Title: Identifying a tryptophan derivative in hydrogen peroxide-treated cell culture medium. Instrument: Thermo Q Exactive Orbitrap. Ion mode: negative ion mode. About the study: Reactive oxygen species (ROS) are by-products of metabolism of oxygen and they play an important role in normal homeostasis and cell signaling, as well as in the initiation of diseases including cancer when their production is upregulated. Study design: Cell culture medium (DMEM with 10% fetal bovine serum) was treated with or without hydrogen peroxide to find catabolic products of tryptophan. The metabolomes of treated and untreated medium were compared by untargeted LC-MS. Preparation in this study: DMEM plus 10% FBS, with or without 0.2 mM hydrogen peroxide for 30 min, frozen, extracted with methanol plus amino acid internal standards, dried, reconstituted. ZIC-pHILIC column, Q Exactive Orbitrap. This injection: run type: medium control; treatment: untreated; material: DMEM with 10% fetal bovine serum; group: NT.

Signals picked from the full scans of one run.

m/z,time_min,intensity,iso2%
133.0409,12.92,2.5e5,-
132.9858,12.92,2.2e5,-
132.0557,13.05,2.5e5,-
107.0352,13.08,9.7e5,-
566.0458,13.12,5.9e5,3
179.0553,13.14,1.5e7,1
215.0323,13.14,1.5e6,34
359.1198,13.14,1.1e6,2
565.0491,13.14,4.8e5,-
161.0446,13.14,4.4e5,-
283.0299,13.14,4.3e5,4
201.0374,13.14,4.2e5,-
242.0515,13.14,3.6e5,-
219.0357,13.14,3.1e5,17
361.0075,13.14,3.1e5,5
367.1056,13.14,2.9e5,-
106.0400,13.17,2.6e6,-
109.0396,13.17,3.2e5,-
190.0480,13.21,6.7e5,-
189.0510,13.21,6.3e5,10
208.9341,13.30,2.1e5,-
176.0323,13.49,1.1e6,1
175.0352,13.52,8.2e5,-
133.0262,13.52,5.6e5,-
132.0292,13.52,4.4e5,4
259.0224,13.54,3.6e5,-
425.0812,13.54,2.9e5,-
426.0781,13.57,3.9e5,8
440.1329,13.61,2.8e5,-
96.9683,13.84,1.5e6,-
612.1431,14.10,4.6e6,-
613.1407,14.10,4.1e6,6
305.5675,14.10,2.8e6,-
306.0664,14.10,2.5e6,-
611.1460,14.10,1.5e6,-
305.0688,14.10,9.8e5,-
306.5651,14.10,4.5e5,-
216.9089,14.31,2.7e5,-
252.9146,14.38,3.9e5,-
348.9029,14.38,2.5e5,14
